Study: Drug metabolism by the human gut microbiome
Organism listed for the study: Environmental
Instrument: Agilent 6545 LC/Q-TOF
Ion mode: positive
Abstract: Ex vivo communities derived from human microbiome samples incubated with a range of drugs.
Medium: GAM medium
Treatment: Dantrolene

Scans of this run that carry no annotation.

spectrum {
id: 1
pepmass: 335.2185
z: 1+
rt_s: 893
mz 113.0344 intensity 43
mz 129.0575 intensity 15
mz 132.0186 intensity 47
mz 140.9171 intensity 44
mz 140.9594 intensity 55
mz 144.0381 intensity 27
mz 176.1378 intensity 36
mz 184.0658 intensity 61
mz 199.0899 intensity 40
mz 201.8686 intensity 32
mz 219.1013 intensity 20
mz 221.1358 intensity 48
mz 231.0905 intensity 32
mz 232.0976 intensity 100
mz 241.7660 intensity 29
mz 260.0911 intensity 37
mz 288.0857 intensity 31
mz 296.8190 intensity 19
}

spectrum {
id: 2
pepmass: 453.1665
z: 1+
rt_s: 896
mz 111.1158 intensity 100
mz 130.0640 intensity 26
mz 133.1021 intensity 38
mz 147.0608 intensity 37
mz 156.0426 intensity 79
mz 165.1094 intensity 31
mz 183.0472 intensity 72
mz 214.1057 intensity 45
mz 217.1034 intensity 39
mz 229.1272 intensity 81
mz 233.0562 intensity 35
mz 233.0779 intensity 32
mz 248.8820 intensity 48
mz 270.9009 intensity 50
mz 287.1183 intensity 25
mz 304.1563 intensity 26
mz 308.0699 intensity 39
mz 319.0728 intensity 32
}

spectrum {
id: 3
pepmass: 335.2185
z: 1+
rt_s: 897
mz 104.0247 intensity 28
mz 105.0322 intensity 41
mz 107.0855 intensity 29
mz 110.0699 intensity 100
mz 119.0821 intensity 51
mz 132.0468 intensity 47
mz 134.1053 intensity 56
mz 150.1344 intensity 29
mz 153.0236 intensity 32
mz 156.0419 intensity 43
mz 161.0965 intensity 29
mz 178.1634 intensity 26
mz 183.0677 intensity 30
mz 188.1530 intensity 21
mz 195.1022 intensity 44
mz 231.0796 intensity 35
mz 231.0965 intensity 61
mz 260.0846 intensity 33
}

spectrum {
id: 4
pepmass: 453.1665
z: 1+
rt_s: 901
mz 104.0636 intensity 34
mz 108.0436 intensity 47
mz 130.0627 intensity 100
mz 137.0375 intensity 24
mz 137.0583 intensity 34
mz 138.1111 intensity 27
mz 162.1092 intensity 26
mz 167.0549 intensity 99
mz 180.8247 intensity 27
mz 195.0192 intensity 23
mz 195.0729 intensity 28
mz 240.0921 intensity 38
mz 282.1931 intensity 46
mz 348.8295 intensity 91
mz 389.3138 intensity 69
mz 403.0918 intensity 43
mz 433.8457 intensity 31
mz 437.1420 intensity 23
}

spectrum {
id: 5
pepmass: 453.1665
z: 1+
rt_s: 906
mz 110.0610 intensity 31
mz 115.0514 intensity 73
mz 142.0636 intensity 37
mz 200.0888 intensity 92
mz 207.1767 intensity 28
mz 238.1142 intensity 97
mz 259.1002 intensity 100
mz 267.1252 intensity 94
mz 274.7022 intensity 23
mz 274.7253 intensity 9
mz 275.0736 intensity 71
mz 288.9235 intensity 80
mz 324.8285 intensity 70
mz 337.1046 intensity 35
}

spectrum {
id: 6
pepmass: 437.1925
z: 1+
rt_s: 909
mz 112.9931 intensity 8
mz 122.0647 intensity 14
mz 125.0230 intensity 11
mz 141.0624 intensity 9
mz 149.0938 intensity 10
mz 167.0618 intensity 9
mz 169.0437 intensity 28
mz 203.0673 intensity 9
mz 209.2036 intensity 10
mz 214.9153 intensity 8
mz 229.0798 intensity 19
mz 259.0909 intensity 36
mz 261.2201 intensity 10
mz 271.8576 intensity 14
mz 303.1185 intensity 86
mz 333.1463 intensity 12
mz 337.2053 intensity 20
mz 437.1881 intensity 100
}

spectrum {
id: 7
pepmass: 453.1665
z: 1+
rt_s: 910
mz 120.0212 intensity 65
mz 122.9341 intensity 35
mz 123.0778 intensity 24
mz 124.0914 intensity 70
mz 141.1245 intensity 49
mz 175.0153 intensity 33
mz 183.1286 intensity 25
mz 187.0745 intensity 53
mz 190.8299 intensity 43
mz 195.9139 intensity 28
mz 209.0855 intensity 36
mz 235.0625 intensity 27
mz 251.1650 intensity 68
mz 263.1236 intensity 35
mz 292.8062 intensity 100
mz 302.8448 intensity 27
mz 314.2200 intensity 35
mz 328.0701 intensity 28
}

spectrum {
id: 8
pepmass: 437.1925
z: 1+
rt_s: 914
mz 108.0452 intensity 36
mz 147.0600 intensity 20
mz 154.9617 intensity 18
mz 169.0467 intensity 18
mz 179.1169 intensity 14
mz 183.1380 intensity 19
mz 190.1150 intensity 21
mz 216.1102 intensity 26
mz 219.0152 intensity 17
mz 229.0857 intensity 52
mz 230.0448 intensity 34
mz 245.1262 intensity 11
mz 267.1448 intensity 15
mz 289.0895 intensity 21
mz 303.1178 intensity 100
mz 311.0201 intensity 17
mz 350.0567 intensity 24
mz 359.9358 intensity 11
}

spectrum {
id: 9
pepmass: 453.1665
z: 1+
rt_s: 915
mz 119.0834 intensity 100
mz 137.0681 intensity 72
mz 141.0669 intensity 42
mz 154.0662 intensity 67
mz 158.0551 intensity 50
mz 158.0823 intensity 66
mz 170.9208 intensity 32
mz 171.0756 intensity 53
mz 173.0605 intensity 76
mz 197.1101 intensity 40
mz 206.0781 intensity 31
mz 223.1059 intensity 37
mz 282.0663 intensity 26
mz 305.2276 intensity 29
mz 318.9610 intensity 58
mz 347.9330 intensity 21
mz 380.4080 intensity 25
mz 430.7129 intensity 41
}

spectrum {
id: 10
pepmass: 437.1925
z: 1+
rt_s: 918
mz 105.0681 intensity 26
mz 108.0423 intensity 38
mz 129.0537 intensity 16
mz 142.9624 intensity 17
mz 169.0480 intensity 21
mz 177.0872 intensity 35
mz 186.9221 intensity 8
mz 201.1048 intensity 17
mz 202.1470 intensity 17
mz 215.0531 intensity 16
mz 221.0804 intensity 9
mz 243.0551 intensity 8
mz 259.0963 intensity 24
mz 281.1299 intensity 14
mz 303.0500 intensity 19
mz 303.1147 intensity 100
mz 363.1167 intensity 10
mz 437.1865 intensity 47
}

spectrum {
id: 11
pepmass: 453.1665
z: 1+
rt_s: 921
mz 105.0332 intensity 68
mz 122.9312 intensity 30
mz 123.1126 intensity 34
mz 125.0925 intensity 35
mz 133.1009 intensity 51
mz 137.0709 intensity 41
mz 144.9224 intensity 51
mz 151.1396 intensity 34
mz 155.0597 intensity 51
mz 170.9296 intensity 51
mz 197.1579 intensity 87
mz 234.0716 intensity 79
mz 237.0018 intensity 70
mz 309.0954 intensity 59
mz 319.9558 intensity 100
mz 322.3049 intensity 34
mz 328.0540 intensity 62
mz 435.3970 intensity 62
}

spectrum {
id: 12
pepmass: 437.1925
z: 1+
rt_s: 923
mz 109.0490 intensity 26
mz 120.0440 intensity 35
mz 122.0219 intensity 58
mz 123.0512 intensity 51
mz 138.1060 intensity 24
mz 169.0447 intensity 61
mz 205.0873 intensity 63
mz 213.0426 intensity 49
mz 231.1001 intensity 67
mz 259.0936 intensity 77
mz 260.1425 intensity 38
mz 278.1411 intensity 26
mz 297.0098 intensity 62
mz 303.1126 intensity 100
mz 319.3085 intensity 72
mz 355.1412 intensity 37
mz 355.2079 intensity 43
mz 356.1833 intensity 26
}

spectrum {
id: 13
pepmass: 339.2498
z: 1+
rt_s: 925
mz 105.0700 intensity 81
mz 111.9854 intensity 24
mz 121.0301 intensity 42
mz 121.1021 intensity 40
mz 128.0484 intensity 72
mz 141.0917 intensity 55
mz 146.1055 intensity 17
mz 157.1024 intensity 76
mz 165.0655 intensity 86
mz 193.9955 intensity 26
mz 194.0790 intensity 20
mz 227.0562 intensity 100
mz 230.7516 intensity 16
mz 246.0317 intensity 29
mz 293.0477 intensity 30
mz 303.7067 intensity 8
mz 321.2214 intensity 33
}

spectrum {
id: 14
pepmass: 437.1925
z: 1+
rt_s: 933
mz 108.0424 intensity 15
mz 137.0578 intensity 19
mz 154.0148 intensity 13
mz 169.0429 intensity 10
mz 185.9175 intensity 16
mz 223.0883 intensity 11
mz 229.0744 intensity 5
mz 237.0057 intensity 5
mz 265.0860 intensity 7
mz 281.1708 intensity 7
mz 293.0410 intensity 6
mz 303.1189 intensity 100
mz 307.1926 intensity 5
mz 319.1902 intensity 12
mz 337.2064 intensity 8
mz 355.2093 intensity 18
mz 391.0612 intensity 16
mz 437.1965 intensity 20
}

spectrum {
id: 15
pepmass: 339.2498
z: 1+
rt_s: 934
mz 107.0819 intensity 44
mz 111.0989 intensity 16
mz 117.0706 intensity 68
mz 133.0115 intensity 49
mz 148.0802 intensity 28
mz 156.1717 intensity 20
mz 202.0774 intensity 39
mz 209.1033 intensity 93
mz 209.1357 intensity 7
mz 212.1053 intensity 56
mz 263.0847 intensity 24
mz 278.1051 intensity 31
mz 281.1714 intensity 16
mz 288.0670 intensity 86
mz 291.2171 intensity 100
mz 293.2025 intensity 19
mz 296.1289 intensity 32
mz 298.2817 intensity 4
}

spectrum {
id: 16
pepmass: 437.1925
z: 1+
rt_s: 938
mz 103.0490 intensity 12
mz 108.0450 intensity 25
mz 150.0403 intensity 11
mz 154.9514 intensity 8
mz 155.0264 intensity 24
mz 169.0427 intensity 29
mz 181.1665 intensity 14
mz 196.1101 intensity 18
mz 201.1024 intensity 10
mz 231.1397 intensity 21
mz 242.1719 intensity 13
mz 254.0842 intensity 9
mz 259.0909 intensity 15
mz 289.1250 intensity 12
mz 303.1173 intensity 58
mz 313.0970 intensity 19
mz 337.2013 intensity 55
mz 437.1914 intensity 100
}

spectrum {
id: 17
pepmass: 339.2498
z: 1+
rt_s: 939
mz 109.1019 intensity 77
mz 114.9921 intensity 27
mz 119.0836 intensity 97
mz 123.1155 intensity 39
mz 130.0630 intensity 41
mz 131.0689 intensity 37
mz 147.0617 intensity 36
mz 166.1620 intensity 30
mz 167.0505 intensity 44
mz 180.1330 intensity 35
mz 194.0714 intensity 25
mz 195.0482 intensity 64
mz 210.2440 intensity 39
mz 243.0846 intensity 99
mz 258.2224 intensity 100
mz 259.0021 intensity 36
mz 283.0643 intensity 95
mz 309.8554 intensity 39
}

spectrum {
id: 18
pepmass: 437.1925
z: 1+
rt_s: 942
mz 101.0420 intensity 8
mz 123.1132 intensity 10
mz 125.0188 intensity 10
mz 151.0414 intensity 15
mz 153.0498 intensity 8
mz 154.9321 intensity 10
mz 169.0462 intensity 28
mz 193.0109 intensity 8
mz 199.0837 intensity 19
mz 206.0339 intensity 6
mz 242.1718 intensity 5
mz 251.1593 intensity 5
mz 259.0911 intensity 11
mz 289.1023 intensity 7
mz 303.1175 intensity 60
mz 304.1176 intensity 8
mz 306.2238 intensity 10
mz 437.1909 intensity 100
}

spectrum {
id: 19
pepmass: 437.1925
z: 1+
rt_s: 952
mz 105.0669 intensity 9
mz 109.0247 intensity 9
mz 111.0786 intensity 38
mz 119.0851 intensity 12
mz 120.0415 intensity 24
mz 133.0974 intensity 13
mz 135.0738 intensity 11
mz 137.0905 intensity 26
mz 169.0383 intensity 9
mz 191.8790 intensity 19
mz 229.9490 intensity 9
mz 259.0964 intensity 31
mz 261.2151 intensity 14
mz 303.1197 intensity 56
mz 318.2824 intensity 31
mz 334.1139 intensity 30
mz 386.0741 intensity 11
mz 437.1914 intensity 100
}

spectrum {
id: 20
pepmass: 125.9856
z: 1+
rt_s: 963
mz 114.1345 intensity 36
mz 118.6227 intensity 100
}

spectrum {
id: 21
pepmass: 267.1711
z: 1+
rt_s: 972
mz 100.8743 intensity 7
mz 101.0351 intensity 16
mz 101.0837 intensity 14
mz 125.9621 intensity 14
mz 140.0443 intensity 78
mz 144.0817 intensity 12
mz 149.0984 intensity 100
mz 149.1362 intensity 17
mz 153.0703 intensity 5
mz 204.8166 intensity 13
mz 219.1017 intensity 43
mz 223.9755 intensity 16
}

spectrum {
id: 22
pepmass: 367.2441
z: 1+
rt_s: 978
mz 101.0736 intensity 43
mz 107.0844 intensity 14
mz 109.0963 intensity 57
mz 154.0965 intensity 5
mz 166.0177 intensity 100
mz 192.0376 intensity 23
mz 193.2161 intensity 7
mz 196.1102 intensity 39
mz 197.0697 intensity 81
mz 197.0979 intensity 4
mz 226.0387 intensity 53
mz 275.7087 intensity 23
mz 275.7954 intensity 24
mz 293.0661 intensity 82
mz 293.0852 intensity 18
mz 331.3233 intensity 29
}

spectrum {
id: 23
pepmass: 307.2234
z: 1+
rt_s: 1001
mz 107.0458 intensity 95
mz 118.0626 intensity 33
mz 119.0664 intensity 48
mz 123.0690 intensity 38
mz 132.0724 intensity 32
mz 133.0947 intensity 38
mz 165.0324 intensity 21
mz 185.1134 intensity 22
mz 224.1185 intensity 16
mz 227.1579 intensity 69
mz 232.0785 intensity 56
mz 244.1132 intensity 100
mz 245.0278 intensity 38
mz 248.0196 intensity 7
mz 260.0466 intensity 23
mz 260.1924 intensity 17
mz 261.0742 intensity 30
mz 297.3010 intensity 9
}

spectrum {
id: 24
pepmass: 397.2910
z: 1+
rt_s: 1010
mz 100.0755 intensity 21
mz 109.0982 intensity 11
mz 111.0486 intensity 4
mz 112.0303 intensity 5
mz 119.0859 intensity 100
mz 120.0868 intensity 9
mz 133.1024 intensity 6
mz 153.0003 intensity 5
mz 217.0524 intensity 8
mz 222.1053 intensity 16
mz 230.0809 intensity 8
mz 230.8426 intensity 8
mz 237.0776 intensity 4
mz 244.1738 intensity 13
mz 269.1161 intensity 11
mz 289.1309 intensity 13
mz 304.1111 intensity 4
mz 354.1119 intensity 12
}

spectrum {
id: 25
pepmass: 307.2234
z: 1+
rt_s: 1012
mz 107.0726 intensity 25
mz 109.1005 intensity 100
mz 109.1354 intensity 4
mz 114.0457 intensity 27
mz 123.0680 intensity 53
mz 131.0809 intensity 35
mz 137.0992 intensity 17
mz 148.0839 intensity 27
mz 162.0877 intensity 65
mz 165.1032 intensity 34
mz 167.0541 intensity 27
mz 173.0789 intensity 84
mz 189.1066 intensity 38
mz 205.1409 intensity 60
mz 223.9120 intensity 13
mz 229.1038 intensity 46
mz 261.0779 intensity 32
}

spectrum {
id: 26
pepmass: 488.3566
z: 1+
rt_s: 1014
mz 118.0753 intensity 8
mz 119.0841 intensity 4
mz 121.0637 intensity 100
mz 131.0848 intensity 3
mz 133.0849 intensity 27
mz 135.0799 intensity 8
mz 135.1158 intensity 3
mz 147.0811 intensity 13
mz 149.0943 intensity 7
mz 150.0173 intensity 3
mz 163.1120 intensity 4
mz 165.0893 intensity 23
mz 177.1145 intensity 4
mz 207.1178 intensity 3
mz 209.1116 intensity 3
mz 233.1883 intensity 39
mz 277.2161 intensity 6
mz 296.0943 intensity 3
}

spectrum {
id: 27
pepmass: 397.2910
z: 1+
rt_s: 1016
mz 100.0410 intensity 4
mz 100.0714 intensity 4
mz 100.1140 intensity 15
mz 102.0449 intensity 9
mz 107.0856 intensity 11
mz 109.0310 intensity 13
mz 119.0836 intensity 100
mz 125.0978 intensity 3
mz 126.9814 intensity 6
mz 135.0786 intensity 19
mz 137.0224 intensity 5
mz 176.1301 intensity 8
mz 182.0830 intensity 13
mz 208.0755 intensity 6
mz 272.1111 intensity 20
mz 279.2777 intensity 9
mz 320.1974 intensity 4
mz 351.2336 intensity 8
}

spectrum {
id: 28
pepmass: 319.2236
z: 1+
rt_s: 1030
mz 105.0322 intensity 10
mz 107.0593 intensity 59
mz 108.0665 intensity 19
mz 109.1002 intensity 44
mz 130.0632 intensity 12
mz 137.0709 intensity 100
mz 157.0919 intensity 20
mz 173.1025 intensity 21
mz 196.0222 intensity 52
mz 205.0658 intensity 13
mz 211.0923 intensity 11
mz 244.0975 intensity 12
mz 256.0974 intensity 56
mz 263.1470 intensity 17
mz 273.0941 intensity 22
mz 285.1067 intensity 21
mz 300.1230 intensity 11
mz 302.0758 intensity 31
}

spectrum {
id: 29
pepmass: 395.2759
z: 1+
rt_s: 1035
mz 105.0693 intensity 100
mz 112.0185 intensity 7
mz 143.0773 intensity 68
mz 147.0999 intensity 34
mz 148.1056 intensity 77
mz 151.1823 intensity 15
mz 162.1266 intensity 45
mz 167.0370 intensity 18
mz 168.0636 intensity 56
mz 177.9731 intensity 41
mz 178.8746 intensity 15
mz 184.0769 intensity 13
mz 185.0106 intensity 68
mz 263.1277 intensity 75
mz 269.0839 intensity 27
mz 318.1792 intensity 57
mz 382.1878 intensity 8
mz 395.2740 intensity 43
}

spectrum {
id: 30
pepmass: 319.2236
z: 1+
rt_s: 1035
mz 102.0517 intensity 29
mz 104.9997 intensity 47
mz 107.0605 intensity 50
mz 107.0872 intensity 19
mz 108.0659 intensity 100
mz 109.0458 intensity 23
mz 109.0747 intensity 74
mz 109.0998 intensity 42
mz 123.1176 intensity 32
mz 124.0834 intensity 28
mz 133.0747 intensity 26
mz 157.1025 intensity 19
mz 251.9098 intensity 21
mz 273.0582 intensity 25
mz 273.0873 intensity 39
mz 276.1005 intensity 24
mz 285.1033 intensity 33
mz 301.3235 intensity 17
}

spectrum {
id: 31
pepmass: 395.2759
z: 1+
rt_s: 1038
mz 105.0706 intensity 75
mz 112.9920 intensity 24
mz 115.0206 intensity 40
mz 115.0393 intensity 34
mz 116.0701 intensity 41
mz 140.0310 intensity 20
mz 155.0595 intensity 100
mz 166.1186 intensity 55
mz 168.0792 intensity 39
mz 170.0617 intensity 31
mz 213.0406 intensity 13
mz 236.1636 intensity 56
mz 245.1029 intensity 41
mz 294.1147 intensity 40
mz 305.1937 intensity 20
mz 320.3256 intensity 67
mz 333.1118 intensity 47
mz 359.3233 intensity 11
}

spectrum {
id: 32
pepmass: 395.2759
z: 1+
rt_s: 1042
mz 105.0322 intensity 21
mz 105.0684 intensity 100
mz 106.0710 intensity 40
mz 123.0779 intensity 25
mz 127.0050 intensity 40
mz 135.1184 intensity 38
mz 135.9775 intensity 24
mz 155.0787 intensity 38
mz 173.1250 intensity 19
mz 195.0777 intensity 24
mz 207.0633 intensity 31
mz 245.0932 intensity 30
mz 245.1607 intensity 25
mz 255.0778 intensity 21
mz 282.1048 intensity 31
mz 293.0996 intensity 44
mz 331.0889 intensity 27
mz 395.2750 intensity 54
}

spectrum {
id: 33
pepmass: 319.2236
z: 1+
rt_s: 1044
mz 107.0577 intensity 85
mz 108.0667 intensity 86
mz 109.0743 intensity 95
mz 109.0959 intensity 27
mz 125.0960 intensity 99
mz 131.0575 intensity 66
mz 131.0850 intensity 25
mz 133.0318 intensity 30
mz 144.0403 intensity 100
mz 151.9275 intensity 25
mz 203.1314 intensity 23
mz 218.0941 intensity 50
mz 220.0767 intensity 99
mz 233.0672 intensity 21
mz 233.1357 intensity 24
mz 243.1427 intensity 67
mz 255.9953 intensity 37
mz 303.1478 intensity 63
}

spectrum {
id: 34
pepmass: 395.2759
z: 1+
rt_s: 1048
mz 100.1124 intensity 100
mz 105.0683 intensity 21
mz 109.1030 intensity 9
mz 123.0806 intensity 14
mz 125.9622 intensity 14
mz 170.9935 intensity 40
mz 181.0778 intensity 25
mz 204.0062 intensity 13
mz 222.1875 intensity 21
mz 238.9710 intensity 14
mz 247.1234 intensity 9
mz 270.1047 intensity 12
mz 272.8105 intensity 10
mz 291.2707 intensity 13
mz 322.1051 intensity 16
mz 345.1878 intensity 14
mz 349.1607 intensity 12
mz 352.0580 intensity 16
}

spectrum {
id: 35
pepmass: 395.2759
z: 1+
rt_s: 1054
mz 100.0737 intensity 38
mz 101.1125 intensity 57
mz 111.1182 intensity 51
mz 113.0560 intensity 86
mz 120.9989 intensity 48
mz 124.9886 intensity 48
mz 125.0700 intensity 58
mz 130.0626 intensity 60
mz 136.9892 intensity 47
mz 138.0098 intensity 44
mz 139.0603 intensity 29
mz 174.0097 intensity 100
mz 229.0584 intensity 40
mz 231.1482 intensity 67
mz 283.1634 intensity 36
mz 291.0145 intensity 32
mz 302.0843 intensity 87
mz 363.3293 intensity 29
}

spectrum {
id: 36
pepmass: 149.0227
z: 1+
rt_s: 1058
mz 109.0632 intensity 56
mz 121.0292 intensity 100
mz 122.0704 intensity 64
mz 146.3917 intensity 20
}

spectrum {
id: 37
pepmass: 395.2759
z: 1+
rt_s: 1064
mz 103.0531 intensity 43
mz 109.0990 intensity 62
mz 119.0851 intensity 45
mz 121.0677 intensity 69
mz 124.0872 intensity 48
mz 133.0616 intensity 46
mz 134.1022 intensity 77
mz 156.0767 intensity 24
mz 173.0559 intensity 26
mz 177.0878 intensity 19
mz 189.0700 intensity 23
mz 195.1144 intensity 80
mz 208.0433 intensity 75
mz 233.0698 intensity 78
mz 244.0861 intensity 36
mz 272.0813 intensity 21
mz 293.2623 intensity 100
mz 303.1412 intensity 38
}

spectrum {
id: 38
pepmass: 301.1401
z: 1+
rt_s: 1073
mz 108.1071 intensity 44
mz 121.0762 intensity 17
mz 125.0685 intensity 75
mz 136.0906 intensity 6
mz 148.0336 intensity 76
mz 159.1157 intensity 31
mz 164.9389 intensity 18
mz 165.9722 intensity 48
mz 167.0618 intensity 100
mz 168.0912 intensity 47
mz 177.0853 intensity 55
mz 227.0269 intensity 35
mz 229.1428 intensity 45
mz 245.9271 intensity 11
}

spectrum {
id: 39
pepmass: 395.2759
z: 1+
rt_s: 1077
mz 111.0517 intensity 38
mz 119.0854 intensity 12
mz 130.1387 intensity 9
mz 139.0569 intensity 11
mz 213.0435 intensity 24
mz 214.1151 intensity 22
mz 228.2018 intensity 100
mz 228.9426 intensity 4
mz 229.0625 intensity 66
mz 229.1268 intensity 3
mz 236.9598 intensity 10
mz 310.7195 intensity 8
mz 336.1957 intensity 18
mz 350.1302 intensity 5
mz 377.2295 intensity 18
mz 391.8235 intensity 10
}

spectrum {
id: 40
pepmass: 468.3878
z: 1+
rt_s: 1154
mz 105.0332 intensity 12
mz 109.0271 intensity 26
mz 111.1172 intensity 56
mz 133.0847 intensity 55
mz 154.1395 intensity 19
mz 159.0349 intensity 61
mz 159.0630 intensity 14
mz 177.1079 intensity 38
mz 187.0760 intensity 100
mz 199.0772 intensity 18
mz 240.0686 intensity 14
mz 240.1029 intensity 41
mz 258.1544 intensity 35
mz 295.7696 intensity 11
mz 310.2842 intensity 18
mz 325.0964 intensity 17
mz 363.1346 intensity 34
mz 412.3726 intensity 10
}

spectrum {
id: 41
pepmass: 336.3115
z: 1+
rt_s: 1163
mz 100.0745 intensity 74
mz 105.0690 intensity 69
mz 107.0566 intensity 13
mz 109.0997 intensity 53
mz 119.0819 intensity 70
mz 124.0883 intensity 100
mz 125.0851 intensity 12
mz 129.0324 intensity 94
mz 131.0843 intensity 58
mz 133.0873 intensity 44
mz 135.0819 intensity 12
mz 143.0771 intensity 32
mz 148.0860 intensity 71
mz 161.1318 intensity 21
mz 198.0670 intensity 48
mz 203.0731 intensity 17
mz 236.0611 intensity 55
mz 254.1346 intensity 47
}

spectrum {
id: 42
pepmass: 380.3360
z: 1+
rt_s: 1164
mz 100.0760 intensity 28
mz 103.8556 intensity 20
mz 109.1031 intensity 44
mz 122.0572 intensity 32
mz 124.0833 intensity 22
mz 126.0443 intensity 27
mz 133.0837 intensity 100
mz 156.0894 intensity 99
mz 168.0672 intensity 26
mz 184.8877 intensity 47
mz 247.9498 intensity 3
mz 257.1380 intensity 60
mz 293.7270 intensity 8
mz 315.0762 intensity 5
mz 321.1656 intensity 24
mz 333.8799 intensity 8
mz 338.0629 intensity 13
mz 342.8642 intensity 14
}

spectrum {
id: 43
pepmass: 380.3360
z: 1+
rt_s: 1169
mz 111.1146 intensity 11
mz 119.0856 intensity 100
mz 119.1234 intensity 4
mz 133.0842 intensity 75
mz 145.0733 intensity 69
mz 167.0737 intensity 39
mz 204.1351 intensity 35
mz 222.1164 intensity 35
mz 229.1163 intensity 30
mz 260.2252 intensity 12
mz 334.1136 intensity 34
mz 336.0893 intensity 33
mz 339.0650 intensity 24
mz 351.0417 intensity 22
mz 353.1370 intensity 47
}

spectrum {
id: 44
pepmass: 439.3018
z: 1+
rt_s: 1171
mz 111.0777 intensity 57
mz 131.0450 intensity 4
mz 133.0841 intensity 71
mz 157.0993 intensity 76
mz 157.1254 intensity 6
mz 167.1440 intensity 14
mz 249.1234 intensity 15
mz 250.2008 intensity 11
mz 253.1078 intensity 6
mz 270.3111 intensity 28
mz 297.0367 intensity 12
mz 298.1015 intensity 18
mz 346.7530 intensity 15
mz 367.9669 intensity 5
mz 371.1579 intensity 100
mz 379.2717 intensity 24
mz 421.3214 intensity 13
}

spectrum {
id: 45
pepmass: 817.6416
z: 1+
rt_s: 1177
mz 113.0593 intensity 10
mz 113.1319 intensity 8
mz 117.0898 intensity 23
mz 127.1455 intensity 11
mz 128.1539 intensity 10
mz 133.0848 intensity 100
mz 134.0872 intensity 33
mz 135.0973 intensity 7
mz 141.1614 intensity 10
mz 156.1816 intensity 6
mz 175.0939 intensity 8
mz 177.1100 intensity 12
mz 178.1161 intensity 14
mz 353.2093 intensity 7
mz 373.1719 intensity 8
mz 376.1528 intensity 6
mz 519.2429 intensity 7
mz 621.3810 intensity 6
}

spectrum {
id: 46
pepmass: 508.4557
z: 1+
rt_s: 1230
mz 100.0718 intensity 7
mz 111.0413 intensity 9
mz 128.0714 intensity 8
mz 132.0405 intensity 11
mz 133.0836 intensity 100
mz 137.1269 intensity 9
mz 158.9721 intensity 8
mz 171.0632 intensity 14
mz 185.1272 intensity 15
mz 210.0574 intensity 9
mz 211.9524 intensity 10
mz 226.0464 intensity 8
mz 239.1439 intensity 9
mz 251.0992 intensity 15
mz 254.0855 intensity 13
mz 315.1212 intensity 9
mz 361.2234 intensity 8
mz 429.1855 intensity 12
}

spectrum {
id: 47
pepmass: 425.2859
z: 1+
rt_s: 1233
mz 101.0566 intensity 38
mz 107.0852 intensity 46
mz 111.1109 intensity 21
mz 131.0814 intensity 20
mz 158.0848 intensity 24
mz 161.0936 intensity 12
mz 165.1664 intensity 7
mz 167.0714 intensity 18
mz 181.2038 intensity 18
mz 217.1963 intensity 60
mz 269.1713 intensity 20
mz 313.0972 intensity 14
mz 331.3896 intensity 12
mz 373.7070 intensity 8
mz 400.1382 intensity 15
mz 408.3370 intensity 27
mz 409.7205 intensity 19
mz 425.2827 intensity 100
}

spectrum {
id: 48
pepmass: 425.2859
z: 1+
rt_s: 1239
mz 121.0983 intensity 12
mz 123.1165 intensity 14
mz 131.0829 intensity 14
mz 150.0190 intensity 35
mz 152.1420 intensity 9
mz 159.0631 intensity 41
mz 182.0972 intensity 100
mz 194.0640 intensity 73
mz 208.0647 intensity 54
mz 229.9438 intensity 28
mz 240.2322 intensity 16
mz 282.1528 intensity 66
mz 321.1259 intensity 26
mz 326.2893 intensity 7
mz 355.2714 intensity 11
mz 365.3160 intensity 14
mz 379.1755 intensity 7
mz 384.9546 intensity 10
}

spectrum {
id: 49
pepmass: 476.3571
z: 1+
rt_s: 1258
mz 107.0837 intensity 6
mz 109.0992 intensity 12
mz 111.1142 intensity 4
mz 113.0597 intensity 6
mz 117.0538 intensity 100
mz 121.1030 intensity 6
mz 123.1148 intensity 11
mz 125.0928 intensity 5
mz 135.1154 intensity 7
mz 137.1287 intensity 4
mz 149.1280 intensity 6
mz 151.1451 intensity 4
mz 163.1441 intensity 3
mz 177.1626 intensity 4
mz 251.0664 intensity 6
mz 265.2563 intensity 4
mz 339.2814 intensity 9
mz 462.3011 intensity 3
}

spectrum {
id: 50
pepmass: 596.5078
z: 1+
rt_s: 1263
mz 105.0686 intensity 18
mz 107.0857 intensity 15
mz 109.0996 intensity 12
mz 121.0985 intensity 28
mz 125.0576 intensity 15
mz 130.0636 intensity 11
mz 132.1019 intensity 11
mz 133.0849 intensity 100
mz 161.1287 intensity 12
mz 175.1495 intensity 13
mz 177.1059 intensity 24
mz 223.0762 intensity 12
mz 235.1103 intensity 11
mz 277.1785 intensity 13
mz 420.3859 intensity 11
mz 426.3448 intensity 12
mz 496.2627 intensity 11
mz 515.4793 intensity 14
}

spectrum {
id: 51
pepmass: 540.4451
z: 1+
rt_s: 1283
mz 107.0810 intensity 7
mz 117.0694 intensity 4
mz 120.0778 intensity 5
mz 133.0848 intensity 100
mz 177.1140 intensity 4
mz 185.0636 intensity 4
mz 200.0768 intensity 17
mz 202.0779 intensity 14
mz 224.1359 intensity 4
mz 226.0932 intensity 9
mz 227.0516 intensity 5
mz 254.7944 intensity 4
mz 255.0115 intensity 16
mz 261.1188 intensity 8
mz 284.2931 intensity 5
mz 315.1194 intensity 4
mz 397.1428 intensity 3
mz 434.3235 intensity 5
}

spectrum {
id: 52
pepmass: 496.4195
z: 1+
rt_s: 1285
mz 109.0992 intensity 38
mz 110.0718 intensity 24
mz 117.0924 intensity 41
mz 123.1124 intensity 20
mz 125.0928 intensity 20
mz 133.0862 intensity 100
mz 145.0064 intensity 15
mz 175.1441 intensity 8
mz 190.1199 intensity 28
mz 195.1223 intensity 12
mz 198.0630 intensity 24
mz 211.1123 intensity 11
mz 227.0676 intensity 13
mz 239.1521 intensity 13
mz 274.1001 intensity 11
mz 282.2807 intensity 11
mz 305.1830 intensity 12
mz 311.1186 intensity 10
}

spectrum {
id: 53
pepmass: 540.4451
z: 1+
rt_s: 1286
mz 101.1084 intensity 14
mz 103.0543 intensity 12
mz 111.1147 intensity 28
mz 113.0962 intensity 9
mz 114.0606 intensity 13
mz 116.0608 intensity 19
mz 117.0859 intensity 17
mz 120.0795 intensity 40
mz 121.0985 intensity 24
mz 129.1031 intensity 35
mz 133.0845 intensity 100
mz 143.0320 intensity 23
mz 155.0836 intensity 13
mz 210.1835 intensity 13
mz 266.2824 intensity 13
mz 271.0547 intensity 13
mz 303.2531 intensity 14
mz 312.3224 intensity 13
}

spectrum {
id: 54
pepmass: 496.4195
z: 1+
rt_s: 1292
mz 106.0662 intensity 100
mz 109.0269 intensity 36
mz 111.1142 intensity 53
mz 123.0791 intensity 28
mz 133.0870 intensity 64
mz 149.0175 intensity 36
mz 160.8935 intensity 18
mz 166.0741 intensity 64
mz 177.0924 intensity 24
mz 181.1016 intensity 12
mz 187.0676 intensity 100
mz 195.0780 intensity 47
mz 213.0492 intensity 54
mz 217.1088 intensity 33
mz 226.0840 intensity 54
mz 229.0338 intensity 33
mz 240.2298 intensity 40
mz 390.3650 intensity 12
}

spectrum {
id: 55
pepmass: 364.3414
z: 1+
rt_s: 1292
mz 107.0468 intensity 100
mz 114.0915 intensity 43
mz 168.0910 intensity 34
mz 176.9202 intensity 28
mz 200.7594 intensity 14
mz 284.2480 intensity 13
}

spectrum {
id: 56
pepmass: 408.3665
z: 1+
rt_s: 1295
mz 123.1220 intensity 100
mz 133.0842 intensity 95
mz 133.1080 intensity 10
mz 143.0692 intensity 76
mz 151.0984 intensity 10
mz 152.1077 intensity 28
mz 154.0622 intensity 94
mz 168.0828 intensity 35
mz 189.9157 intensity 13
mz 212.0788 intensity 19
mz 213.2598 intensity 8
mz 250.2317 intensity 15
mz 274.0587 intensity 34
mz 334.3444 intensity 34
mz 354.2689 intensity 26
mz 365.1680 intensity 15
}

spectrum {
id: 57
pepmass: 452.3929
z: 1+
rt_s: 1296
mz 100.1072 intensity 63
mz 111.1158 intensity 48
mz 115.0356 intensity 72
mz 143.0499 intensity 48
mz 151.1438 intensity 32
mz 153.0515 intensity 33
mz 169.0658 intensity 43
mz 188.1064 intensity 88
mz 189.0795 intensity 100
mz 196.0759 intensity 30
mz 207.1143 intensity 91
mz 210.0581 intensity 81
mz 220.0742 intensity 89
mz 225.1527 intensity 34
mz 227.0672 intensity 44
mz 252.0697 intensity 25
mz 322.2446 intensity 97
mz 373.2323 intensity 32
}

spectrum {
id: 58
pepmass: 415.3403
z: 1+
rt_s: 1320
mz 109.1008 intensity 100
mz 119.0835 intensity 13
mz 157.0723 intensity 17
mz 188.0623 intensity 3
mz 227.1813 intensity 9
mz 291.8638 intensity 16
mz 298.7935 intensity 6
mz 347.7513 intensity 7
}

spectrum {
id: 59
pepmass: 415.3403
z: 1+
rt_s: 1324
mz 109.1016 intensity 100
mz 138.9742 intensity 9
mz 191.1152 intensity 30
mz 193.0939 intensity 4
mz 213.7643 intensity 10
mz 243.1365 intensity 10
mz 309.2740 intensity 7
mz 353.0847 intensity 17
}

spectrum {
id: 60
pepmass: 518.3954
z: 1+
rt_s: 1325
mz 109.0985 intensity 28
mz 111.1156 intensity 21
mz 121.1003 intensity 18
mz 123.1136 intensity 16
mz 125.0940 intensity 100
mz 135.1103 intensity 17
mz 153.0952 intensity 13
mz 159.0633 intensity 30
mz 165.1617 intensity 13
mz 171.0995 intensity 65
mz 227.1242 intensity 36
mz 265.2540 intensity 26
mz 281.1776 intensity 11
mz 312.9452 intensity 17
mz 313.2706 intensity 56
mz 326.0632 intensity 10
mz 327.2952 intensity 13
mz 358.3005 intensity 15
}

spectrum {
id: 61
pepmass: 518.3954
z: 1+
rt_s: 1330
mz 107.0847 intensity 40
mz 111.1151 intensity 38
mz 125.0952 intensity 100
mz 135.1183 intensity 17
mz 142.1299 intensity 18
mz 159.0635 intensity 36
mz 171.1025 intensity 25
mz 173.1154 intensity 33
mz 174.0595 intensity 34
mz 227.1198 intensity 18
mz 236.1413 intensity 24
mz 238.0857 intensity 22
mz 239.1089 intensity 29
mz 245.1339 intensity 90
mz 250.0844 intensity 20
mz 292.0740 intensity 27
mz 313.2763 intensity 42
mz 327.6546 intensity 19
}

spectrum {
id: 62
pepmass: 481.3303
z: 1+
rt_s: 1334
mz 107.0828 intensity 28
mz 145.0614 intensity 48
mz 147.0410 intensity 42
mz 149.0228 intensity 72
mz 159.0437 intensity 100
mz 171.0400 intensity 52
mz 171.0757 intensity 38
mz 179.0821 intensity 44
mz 183.0817 intensity 30
mz 185.0936 intensity 29
mz 197.0576 intensity 91
mz 205.0282 intensity 39
mz 207.0814 intensity 35
mz 223.0703 intensity 32
mz 223.1111 intensity 26
mz 225.0840 intensity 41
mz 257.0807 intensity 42
mz 259.1388 intensity 28
}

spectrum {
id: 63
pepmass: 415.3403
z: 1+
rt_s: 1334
mz 104.9530 intensity 15
mz 109.0976 intensity 95
mz 115.9284 intensity 7
mz 119.0816 intensity 30
mz 119.1272 intensity 27
mz 145.1034 intensity 100
mz 159.0179 intensity 22
mz 180.0910 intensity 22
}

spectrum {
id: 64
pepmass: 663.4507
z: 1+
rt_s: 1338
mz 147.1132 intensity 3
mz 187.0717 intensity 4
mz 197.0867 intensity 2
mz 327.0776 intensity 4
mz 383.1391 intensity 14
mz 439.2039 intensity 50
mz 440.1987 intensity 6
mz 495.2621 intensity 100
mz 496.2612 intensity 4
mz 551.3262 intensity 21
mz 552.3254 intensity 2
}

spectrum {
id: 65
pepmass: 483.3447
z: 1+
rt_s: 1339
mz 105.0322 intensity 18
mz 109.0999 intensity 8
mz 149.0539 intensity 4
mz 157.0605 intensity 5
mz 160.0472 intensity 7
mz 166.0710 intensity 4
mz 171.0454 intensity 4
mz 171.0791 intensity 5
mz 173.0585 intensity 31
mz 185.0941 intensity 5
mz 199.0418 intensity 12
mz 201.0537 intensity 100
mz 201.7662 intensity 3
mz 212.0797 intensity 7
mz 218.0633 intensity 6
mz 251.1375 intensity 9
mz 264.1448 intensity 5
mz 422.3082 intensity 7
}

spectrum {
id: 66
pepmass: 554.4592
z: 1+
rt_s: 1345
mz 117.0899 intensity 22
mz 126.0927 intensity 69
mz 131.0655 intensity 100
mz 133.0858 intensity 64
mz 177.1111 intensity 79
mz 202.1966 intensity 17
mz 242.1575 intensity 77
mz 245.2675 intensity 26
mz 307.3620 intensity 19
mz 319.9858 intensity 15
mz 332.8383 intensity 42
mz 359.0589 intensity 98
mz 380.4217 intensity 12
mz 396.2997 intensity 26
mz 463.3403 intensity 50
mz 509.3698 intensity 32
mz 537.3276 intensity 42
mz 537.6799 intensity 12
}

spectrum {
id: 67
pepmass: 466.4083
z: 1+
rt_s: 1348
mz 100.0729 intensity 79
mz 111.0412 intensity 63
mz 111.0596 intensity 50
mz 142.0803 intensity 21
mz 145.9669 intensity 6
mz 165.8198 intensity 22
mz 176.0385 intensity 29
mz 197.9352 intensity 11
mz 204.0755 intensity 9
mz 212.0743 intensity 22
mz 235.1122 intensity 100
mz 240.0621 intensity 35
mz 279.2839 intensity 25
mz 281.1559 intensity 27
mz 381.3455 intensity 20
mz 421.0468 intensity 22
mz 445.1318 intensity 11
mz 448.3163 intensity 37
}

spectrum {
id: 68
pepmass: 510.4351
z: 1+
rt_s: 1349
mz 125.0618 intensity 96
mz 128.0714 intensity 20
mz 133.0841 intensity 100
mz 137.0537 intensity 36
mz 144.0789 intensity 88
mz 151.0972 intensity 74
mz 151.1310 intensity 6
mz 159.0806 intensity 38
mz 168.0808 intensity 66
mz 168.1169 intensity 37
mz 180.8861 intensity 20
mz 201.8660 intensity 39
mz 246.1071 intensity 60
mz 268.2615 intensity 16
mz 285.1340 intensity 72
mz 311.3115 intensity 15
mz 492.1924 intensity 59
}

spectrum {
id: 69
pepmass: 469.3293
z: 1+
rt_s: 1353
mz 109.0601 intensity 5
mz 121.0321 intensity 4
mz 131.0466 intensity 5
mz 147.1165 intensity 13
mz 149.0231 intensity 100
mz 151.0669 intensity 5
mz 153.0684 intensity 5
mz 159.0461 intensity 14
mz 173.0558 intensity 5
mz 181.0939 intensity 9
mz 185.0612 intensity 2
mz 199.0772 intensity 4
mz 205.0640 intensity 13
mz 217.0012 intensity 2
mz 227.0648 intensity 8
mz 401.1818 intensity 3
mz 422.7654 intensity 3
}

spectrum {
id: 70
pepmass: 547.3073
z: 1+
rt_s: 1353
mz 107.0847 intensity 17
mz 109.1034 intensity 10
mz 115.0522 intensity 12
mz 133.0250 intensity 11
mz 137.1299 intensity 17
mz 159.0719 intensity 10
mz 161.0568 intensity 13
mz 171.1083 intensity 14
mz 187.0742 intensity 100
mz 193.0081 intensity 32
mz 197.0981 intensity 13
mz 213.0911 intensity 10
mz 225.0884 intensity 17
mz 234.1027 intensity 18
mz 251.0992 intensity 30
mz 297.1874 intensity 14
mz 334.3021 intensity 15
mz 453.2374 intensity 9
}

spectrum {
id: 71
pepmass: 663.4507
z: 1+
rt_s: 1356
mz 105.0681 intensity 2
mz 251.0426 intensity 5
mz 327.0738 intensity 8
mz 363.1635 intensity 2
mz 383.1409 intensity 10
mz 439.1989 intensity 54
mz 440.2022 intensity 3
mz 495.2637 intensity 100
mz 496.2650 intensity 9
mz 551.3268 intensity 18
mz 607.3884 intensity 3
}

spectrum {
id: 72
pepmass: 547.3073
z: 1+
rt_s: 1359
mz 107.0873 intensity 17
mz 109.1014 intensity 15
mz 123.1152 intensity 25
mz 161.0588 intensity 26
mz 171.0781 intensity 45
mz 187.0726 intensity 100
mz 208.0867 intensity 20
mz 209.0956 intensity 13
mz 215.0906 intensity 20
mz 219.0771 intensity 19
mz 225.0882 intensity 14
mz 235.1094 intensity 31
mz 241.1166 intensity 17
mz 251.1399 intensity 16
mz 254.1288 intensity 13
mz 261.1210 intensity 15
mz 287.1107 intensity 15
mz 307.1305 intensity 23
}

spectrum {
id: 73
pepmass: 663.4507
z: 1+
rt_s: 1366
mz 181.0402 intensity 4
mz 270.2509 intensity 4
mz 307.1187 intensity 3
mz 327.0719 intensity 2
mz 363.1584 intensity 3
mz 383.1397 intensity 13
mz 384.1419 intensity 2
mz 439.2029 intensity 54
mz 495.0887 intensity 2
mz 495.2647 intensity 100
mz 496.2668 intensity 8
mz 546.2490 intensity 2
mz 551.3281 intensity 19
mz 552.5773 intensity 3
mz 645.4034 intensity 2
}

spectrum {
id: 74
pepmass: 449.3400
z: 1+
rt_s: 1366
mz 127.0546 intensity 26
mz 133.0242 intensity 32
mz 147.0443 intensity 64
mz 159.0813 intensity 39
mz 183.0781 intensity 26
mz 187.0709 intensity 51
mz 188.0783 intensity 33
mz 193.1045 intensity 54
mz 199.0714 intensity 100
mz 199.1439 intensity 38
mz 209.0956 intensity 50
mz 221.0910 intensity 49
mz 224.0787 intensity 36
mz 225.0844 intensity 35
mz 225.1203 intensity 33
mz 239.1063 intensity 25
mz 262.1327 intensity 39
mz 290.1617 intensity 45
}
